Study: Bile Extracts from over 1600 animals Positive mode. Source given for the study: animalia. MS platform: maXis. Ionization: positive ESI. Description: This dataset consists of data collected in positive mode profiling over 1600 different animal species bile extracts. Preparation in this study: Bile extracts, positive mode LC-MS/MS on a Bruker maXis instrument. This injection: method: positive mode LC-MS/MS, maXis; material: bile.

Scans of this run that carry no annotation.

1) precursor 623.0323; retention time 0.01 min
strong (>30%): 477.9893 540.0060 558.0158 623.0310
medium (5-30%): 289.9446 331.9538 351.9601 393.9691 413.9741 415.9728 455.9857 457.9804 475.9916 541.0087
weak (<5%): 287.9458 290.9261 329.9513 333.9502 373.9628 395.9627 478.9890 559.0219

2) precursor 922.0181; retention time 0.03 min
strong (>30%): 922.0203
weak (<5%): 185.0241 790.0078

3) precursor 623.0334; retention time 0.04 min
strong (>30%): 477.9892 540.0054 558.0171 623.0325
medium (5-30%): 287.9425 289.9420 290.9308 331.9536 351.9602 353.9593 393.9692 413.9776 415.9731 455.9902 457.9846 475.9933 478.9861 541.0067 559.0134
weak (<5%): 291.9378 329.9579 395.9679

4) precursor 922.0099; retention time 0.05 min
strong (>30%): 922.0101
weak (<5%): 304.9723 342.1748 492.1494 622.0375 677.9783 789.9882

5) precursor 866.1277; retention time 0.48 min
strong (>30%): 245.0983
medium (5-30%): 185.9400 246.0867 247.1142 643.9769 644.0207 644.9993

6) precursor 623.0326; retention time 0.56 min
strong (>30%): 477.9902 540.0063 558.0176 623.0316
medium (5-30%): 289.9405 290.9268 331.9531 351.9569 393.9705 395.9644 413.9772 415.9714 455.9861 457.9804 475.9946 478.9843 541.0084
weak (<5%): 204.9758 291.9387 353.9555 411.9821 559.0154

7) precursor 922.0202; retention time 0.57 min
strong (>30%): 922.0187
medium (5-30%): 789.9820
weak (<5%): 182.0765 204.0620 245.1042 453.9604 621.9987 678.0108 829.7924

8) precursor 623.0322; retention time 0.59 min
strong (>30%): 477.9907 540.0062 558.0139 623.0316
medium (5-30%): 289.9412 331.9504 351.9617 353.9566 393.9704 413.9771 415.9730 455.9874 457.9836 475.9928 478.9864 541.0083
weak (<5%): 269.9386 287.9489 329.9579 373.9600 395.9636 416.9629

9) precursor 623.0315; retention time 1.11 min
strong (>30%): 477.9891 540.0067 558.0193 623.0317
medium (5-30%): 287.9458 289.9422 331.9516 351.9604 353.9539 393.9700 395.9658 413.9781 415.9740 455.9881 457.9869 475.9930 478.9810 541.0096
weak (<5%): 292.9239 329.9624 333.9467 373.9633

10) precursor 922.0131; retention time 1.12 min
strong (>30%): 922.0189
weak (<5%): 644.0076 789.9560

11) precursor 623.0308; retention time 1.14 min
strong (>30%): 477.9899 540.0056 558.0170 623.0325
medium (5-30%): 289.9396 331.9546 351.9589 393.9698 413.9774 415.9731 455.9874 457.9770 475.9914 541.0096
weak (<5%): 245.9382 291.9371 311.9449 329.9583 353.9539 395.9628 478.9879 559.0186

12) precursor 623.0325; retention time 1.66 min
strong (>30%): 477.9886 540.0057 558.0181 623.0323
medium (5-30%): 289.9443 331.9531 351.9573 393.9692 413.9770 415.9720 455.9867 457.9844 475.9917 541.0103
weak (<5%): 125.9919 269.9328 287.9462 290.9254 329.9527 333.9480 353.9568 373.9616

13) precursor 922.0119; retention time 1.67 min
strong (>30%): 922.0125
weak (<5%): 283.9924 789.9957

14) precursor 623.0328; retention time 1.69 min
strong (>30%): 477.9874 540.0052 558.0164 623.0331
medium (5-30%): 289.9405 331.9534 351.9589 353.9586 393.9694 413.9744 415.9687 455.9852 457.9890 475.9908 478.9898 541.0093
weak (<5%): 269.9383 290.9301 329.9574 333.9473 373.9653 395.9606

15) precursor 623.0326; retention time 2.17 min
strong (>30%): 477.9893 540.0050 558.0172 623.0346
medium (5-30%): 289.9427 331.9537 351.9586 353.9571 373.9619 393.9695 413.9757 415.9713 455.9879 475.9928 478.9745 541.0073
weak (<5%): 125.9918 287.9514 290.9301 291.9418 395.9694 457.9845

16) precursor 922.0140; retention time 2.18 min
strong (>30%): 922.0129
weak (<5%): 302.1525 422.2498 789.9951

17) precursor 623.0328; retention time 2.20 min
strong (>30%): 477.9883 540.0063 558.0189 623.0316
medium (5-30%): 289.9432 290.9276 291.9392 331.9519 351.9575 353.9567 393.9709 413.9767 415.9711 455.9860 457.9845 475.9930 478.9799 541.0118
weak (<5%): 245.9379 269.9389 287.9478 333.9511

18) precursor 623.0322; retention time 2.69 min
strong (>30%): 477.9891 540.0056 558.0181 623.0332
medium (5-30%): 289.9400 331.9524 351.9622 353.9550 393.9695 413.9724 415.9706 455.9872 457.9863 475.9928 478.9828 541.0106
weak (<5%): 269.9380 287.9473 290.9238 291.9379 333.9470 349.9646

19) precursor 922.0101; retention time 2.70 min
strong (>30%): 301.0683 922.0132
medium (5-30%): 302.0772 303.0638
weak (<5%): 136.0603 196.1027 226.0181 300.9997 565.9767 622.0066 698.0184 789.9779 790.0293 790.9898 833.2979

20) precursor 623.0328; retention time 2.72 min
strong (>30%): 477.9905 540.0054 558.0176 623.0316
medium (5-30%): 289.9405 331.9543 351.9544 393.9699 413.9762 415.9715 455.9866 457.9831 475.9940 541.0060
weak (<5%): 125.9930 290.9222 291.9368 329.9595 391.9761 395.9677 416.9642 478.9851

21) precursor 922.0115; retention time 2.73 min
strong (>30%): 922.0110
medium (5-30%): 301.0751
weak (<5%): 219.1137 301.0087 302.0412 302.0715 373.9609 401.1825 677.9848 789.9982 790.9839

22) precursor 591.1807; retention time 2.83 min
strong (>30%): 265.0932
medium (5-30%): 141.0156 265.0283 266.0974
weak (<5%): 212.0667 267.1066 439.0934

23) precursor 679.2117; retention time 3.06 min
strong (>30%): 135.0813 217.0311
medium (5-30%): 136.0891 181.0123 199.0224 216.9908 218.0323 351.0986 622.0382
weak (<5%): 105.0596 135.0534 158.9982 198.9758 200.0267 293.0172 351.0482 352.1048 385.2504 441.1273 455.0786 539.9772

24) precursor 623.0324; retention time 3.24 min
strong (>30%): 477.9895 540.0051 558.0158 623.0316
medium (5-30%): 125.9923 287.9482 289.9422 331.9531 333.9511 351.9592 353.9564 393.9693 395.9640 413.9765 415.9733 455.9887 457.9814 475.9930 478.9876 541.0106
weak (<5%): 269.9364 352.9457

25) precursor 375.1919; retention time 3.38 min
strong (>30%): 273.1227 315.1295
medium (5-30%): 227.1215 228.1076 245.1268 255.1129 274.1127 275.0990 316.1336 333.1422
weak (<5%): 134.0633 136.0739 228.0887 256.1088 269.1324 274.0034 274.0478 275.1415 315.0578 317.1145 334.1376 357.1851

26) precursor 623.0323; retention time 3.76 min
strong (>30%): 477.9881 540.0055 558.0175 623.0331
medium (5-30%): 269.9360 289.9449 291.9397 331.9533 351.9560 393.9710 395.9647 413.9738 415.9713 455.9855 457.9825 475.9957 541.0091
weak (<5%): 329.9615 333.9536 373.9664 478.9823 559.0246

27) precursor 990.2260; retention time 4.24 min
strong (>30%): 644.0112
medium (5-30%): 369.2033 370.2089 644.9764 646.0334
weak (<5%): 169.0965 283.1176 359.0876 369.1423 370.1481 387.2146 414.9178 428.2321 466.1302 482.0881 514.0519 546.9462 623.0493 631.1276 644.1821 919.2560

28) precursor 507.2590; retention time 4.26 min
strong (>30%): 109.0668 331.2248
medium (5-30%): 97.0666 113.0268 123.0828 131.0354 141.0166 157.1026 159.0280 159.1162 181.0971 199.1479 237.1634 243.1672 249.1743 277.1950 295.2086 313.1616 313.2142 332.2270
weak (<5%): 131.0843 213.1638

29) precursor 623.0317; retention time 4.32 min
strong (>30%): 477.9886 540.0057 623.0325
medium (5-30%): 289.9405 329.9584 331.9514 351.9587 353.9574 393.9723 413.9747 415.9697 455.9893 475.9943 478.9937 541.0049 558.0138 559.0211
weak (<5%): 245.9362 269.9328 291.9407 395.9669 457.9832

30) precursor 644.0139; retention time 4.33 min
strong (>30%): 554.2443 555.2479
medium (5-30%): 126.0209 163.1174 175.1492 195.0754 204.1726 205.0940 208.0712 287.1068 290.0752 300.1291 313.1314 462.2479 462.2844 464.2661 554.1041 556.2300 556.6935 572.2604 593.1935
weak (<5%): 142.9336

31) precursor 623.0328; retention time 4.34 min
strong (>30%): 477.9897 540.0054 558.0193 623.0332
medium (5-30%): 289.9434 291.9405 331.9528 351.9609 353.9550 393.9713 413.9726 415.9710 455.9832 457.9866 475.9919 478.9776 541.0082
weak (<5%): 125.9902 204.9735 287.9466 290.9226 559.0240

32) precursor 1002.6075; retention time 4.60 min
strong (>30%): 464.2809 465.2842
medium (5-30%): 466.2823 482.2915
weak (<5%): 339.2673 483.2943 500.3013

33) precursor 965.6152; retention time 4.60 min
strong (>30%): 412.2816 430.2942 464.2804
medium (5-30%): 337.2484 413.2876 414.2784 431.2999 448.2995 449.2892 465.2520 465.2892 466.3138 467.3227
weak (<5%): 158.0759 201.1599 227.1800 319.2464 338.2617 339.2624 432.3077 463.2332 482.2887

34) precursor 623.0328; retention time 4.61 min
strong (>30%): 477.9888 540.0063 558.0176 623.0313
medium (5-30%): 289.9438 290.9276 331.9514 351.9594 393.9698 413.9754 415.9729 455.9858 457.9829 475.9935 541.0103
weak (<5%): 269.9347 287.9461 329.9590 333.9482 353.9565 373.9657 478.9861

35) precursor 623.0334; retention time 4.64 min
strong (>30%): 477.9878 540.0056 558.0159 623.0325
medium (5-30%): 289.9439 331.9525 351.9601 353.9557 393.9708 413.9734 415.9729 455.9871 457.9843 475.9937 541.0085
weak (<5%): 125.9921 269.9382 287.9487 290.9256 291.9395 478.9865 559.0209

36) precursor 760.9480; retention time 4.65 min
strong (>30%): 464.2817 522.2838
medium (5-30%): 465.2861 466.2836 482.2921 486.2612 487.2698 504.2717 505.2774 523.2896 524.2859
weak (<5%): 148.0031 339.2644 483.2938 484.3018 500.2990 506.2774 522.1694 523.2164

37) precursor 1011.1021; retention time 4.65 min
strong (>30%): 464.2825 465.2870 482.2928 522.2850 523.2905
medium (5-30%): 466.2855 483.2964 500.3023 504.2780 524.2869 999.6089 1000.6146
weak (<5%): 467.2847 484.2922 486.2577 501.3094 505.2621 525.2903 1001.6146

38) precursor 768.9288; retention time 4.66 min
strong (>30%): 464.2810
medium (5-30%): 465.2839 466.2815 482.2935 486.2624 502.2270 504.2773 522.2835 523.2940
weak (<5%): 175.1500 201.1621 208.0647 215.1746 339.2676 465.2089 503.2251

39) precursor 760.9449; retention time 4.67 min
strong (>30%): 464.2815 522.2853
medium (5-30%): 465.2868 466.2734 482.2918 483.2908 486.2621 487.2696 504.2748 505.2748 523.2858 524.2884
weak (<5%): 148.0034 208.0652 215.1774 339.2675 467.2832 488.2747 500.3001 506.2789

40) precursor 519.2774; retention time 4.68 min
strong (>30%): 148.0046 464.2821 486.2628 502.2296
medium (5-30%): 126.0213 201.1624 208.0587 215.1801 321.2492 339.2650 361.2485 465.2843 466.2816 487.2677 503.2297 504.2708
weak (<5%): 161.1341 163.1476 175.1489 302.1446 314.1417 382.1947

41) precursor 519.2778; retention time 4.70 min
strong (>30%): 148.0032 464.2816 486.2619 502.2263
medium (5-30%): 126.0213 175.1500 201.1632 208.0620 215.1786 321.2543 339.2666 465.2850 487.2655 503.2314 504.2739
weak (<5%): 149.1330 161.1314 288.1272 302.1368 340.2685 361.2498 466.2878

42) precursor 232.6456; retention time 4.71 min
strong (>30%): 126.0222
medium (5-30%): 105.0710 107.0878 108.0095 119.0848 121.1027 128.0180 131.0927 133.0992 145.1017 147.1161 159.1193 161.1314 173.1341 175.1508 177.1311 187.1540 189.1638 199.1465 201.1635 211.1415 213.1675

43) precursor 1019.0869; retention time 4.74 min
strong (>30%): 464.2834 522.2847
medium (5-30%): 465.2842 482.2930 500.3000 504.2759 523.2910 524.2900 544.2639
weak (<5%): 464.1889 466.2788 483.2956 484.2946 486.2621 501.3161 505.2757 966.5119 999.6133

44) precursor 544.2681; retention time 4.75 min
strong (>30%): 544.2664
medium (5-30%): 526.2561
weak (<5%): 195.0906 212.0718 213.1661 241.9871 250.1815 299.0998 322.3165 355.1241 367.1734 381.0495 494.0004 502.0844 518.2037 521.2452 524.2344 527.2690 538.2462 541.2321 542.1937 542.2368

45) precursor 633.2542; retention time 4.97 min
strong (>30%): 299.1384 633.2571
medium (5-30%): 190.0823 205.0957 225.1073 255.1119 271.1083 273.1230 283.1219 286.1250 297.1207 299.0643 300.1434 301.1175 317.1128 326.1335 327.1321 411.1584 427.1461 428.1563 429.1516 457.3252

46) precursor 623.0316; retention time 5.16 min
strong (>30%): 477.9892 540.0035 558.0165 623.0338
medium (5-30%): 289.9438 291.9391 331.9543 351.9602 353.9589 393.9686 413.9761 415.9725 455.9870 457.9857 475.9951 478.9926 541.0085 559.0168
weak (<5%): 287.9467 329.9594 352.9430 373.9680

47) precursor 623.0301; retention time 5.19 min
strong (>30%): 477.9876 540.0067 558.0169 623.0309
medium (5-30%): 289.9416 291.9394 331.9519 351.9605 353.9547 393.9715 413.9780 415.9722 455.9892 475.9908 478.9797 541.0054 559.0145
weak (<5%): 309.9550 329.9546 373.9610 416.9518 457.9824

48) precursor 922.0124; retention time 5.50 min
strong (>30%): 922.0065
medium (5-30%): 301.0957 790.0048
weak (<5%): 172.0377 494.1343 497.8324 614.3523 819.5020

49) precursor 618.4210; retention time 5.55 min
strong (>30%): 252.2302 393.9708 477.9898 540.0060 558.0117
medium (5-30%): 240.2309 253.2324 269.9358 270.2453 289.9475 291.9355 331.9563 333.9515 351.9604 353.9499 354.9451 413.9782 415.9734 455.9867 457.9792 475.9958 539.8754

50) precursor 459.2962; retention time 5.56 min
strong (>30%): 159.0280
medium (5-30%): 95.0871 97.0986 103.0387 109.1007 121.0990 123.1184 135.1159 139.1111 141.0174 149.1353 153.1261 160.0331 165.1658 175.1446 177.0406 177.1668 191.1801 247.2419 265.2473 351.2276
weak (<5%): 195.1718

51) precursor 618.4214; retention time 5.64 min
strong (>30%): 236.2372 540.0089
medium (5-30%): 224.2392 237.2382 252.2304 254.2488 289.9478 331.9507 351.9587 393.9679 406.3718 413.9741 415.9705 424.3611 455.9862 457.9851 475.9958 477.9881 558.0133
weak (<5%): 225.2432 253.2403 425.3786

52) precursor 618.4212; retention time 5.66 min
strong (>30%): 236.2366 540.0059
medium (5-30%): 224.2373 237.2396 254.2464 331.9542 351.9543 393.9689 406.3658 413.9784 415.9685 424.3669 455.9834 475.9971 477.9889 558.0195
weak (<5%): 225.2419 289.9480 329.9568 394.3604 395.9518 441.3267

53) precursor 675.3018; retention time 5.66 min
strong (>30%): 299.1369
medium (5-30%): 101.0261 184.0756 189.0994 190.0871 205.0920 243.1155 284.1317 286.1312 300.1096 300.1388 301.1197 302.1166 315.1349 317.1084 327.1354 369.1449 411.1392 427.1561 429.1530 469.1878 675.3071

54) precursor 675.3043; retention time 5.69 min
strong (>30%): 299.1357
medium (5-30%): 205.0985 228.1120 255.1182 284.1125 297.1165 300.1402 301.1144 301.1559 315.1297 317.1127 327.1359 341.1855 342.1810 399.1695 497.3833 675.2998
weak (<5%): 206.0938 283.0979 299.0494 411.1360 471.2122

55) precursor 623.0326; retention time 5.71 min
strong (>30%): 477.9883 540.0070 558.0155 623.0336
medium (5-30%): 125.9896 269.9346 287.9499 289.9453 291.9334 331.9508 351.9623 373.9679 393.9693 395.9676 413.9770 415.9695 455.9856 457.9854 475.9965 478.9892 541.0098 559.0228

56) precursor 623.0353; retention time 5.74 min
strong (>30%): 477.9873 540.0044 558.0173 623.0327
medium (5-30%): 287.9410 289.9447 290.9325 291.9346 329.9570 331.9464 333.9469 351.9610 353.9578 393.9703 395.9676 413.9723 415.9755 455.9861 475.9963 478.9803 541.0049 559.0142

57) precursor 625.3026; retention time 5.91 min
strong (>30%): 622.0303 623.0322 625.3029
medium (5-30%): 297.1229 339.1697 540.0045 583.2572
weak (<5%): 298.1244 299.1319 340.1646 477.9854 541.0137 558.0156 584.2607

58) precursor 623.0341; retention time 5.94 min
strong (>30%): 477.9888 540.0071 558.0190 623.0319
medium (5-30%): 287.9485 289.9409 291.9402 297.1220 311.9469 331.9542 339.1740 351.9618 393.9689 395.9653 413.9730 415.9778 455.9858 457.9833 475.9943 478.9932 541.0067
weak (<5%): 329.9580

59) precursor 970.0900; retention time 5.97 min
strong (>30%): 349.0590 350.0575
medium (5-30%): 104.1062 184.0748 349.0068 351.0750 494.2517 643.8878 644.0165 645.0190
weak (<5%): 241.0786 248.0780 347.8737 390.0804 422.2279 457.0443 458.8527 643.2922 645.2567 647.2686 759.6005

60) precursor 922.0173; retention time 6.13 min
strong (>30%): 922.0061
medium (5-30%): 299.1548 318.1744 644.0204 691.3547 731.2576 787.2596

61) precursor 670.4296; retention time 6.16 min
strong (>30%): 184.0745
medium (5-30%): 185.0792 222.0881 380.2108 622.0204
weak (<5%): 167.0227 184.0016 224.1027 225.1452 251.0898 341.1144 379.2299 461.2589 483.0912 636.4229

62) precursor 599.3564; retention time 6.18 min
strong (>30%): 423.3213 424.3189 599.3534
medium (5-30%): 157.0121 199.0204 424.2715 425.3159 465.3331
weak (<5%): 162.9980 179.0700 181.0040 201.0125 217.0305 337.2065 423.2237 425.2662 441.3332 464.3317 465.2869 466.3046 466.3522 537.0770

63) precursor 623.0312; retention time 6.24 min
strong (>30%): 477.9897 540.0046 623.0319
medium (5-30%): 184.0734 269.9371 287.9463 289.9445 290.9267 331.9515 333.9531 351.9651 393.9724 413.9807 415.9713 455.9832 457.9778 475.9874 540.9996 558.0102
weak (<5%): 351.9348 395.9651 559.0104
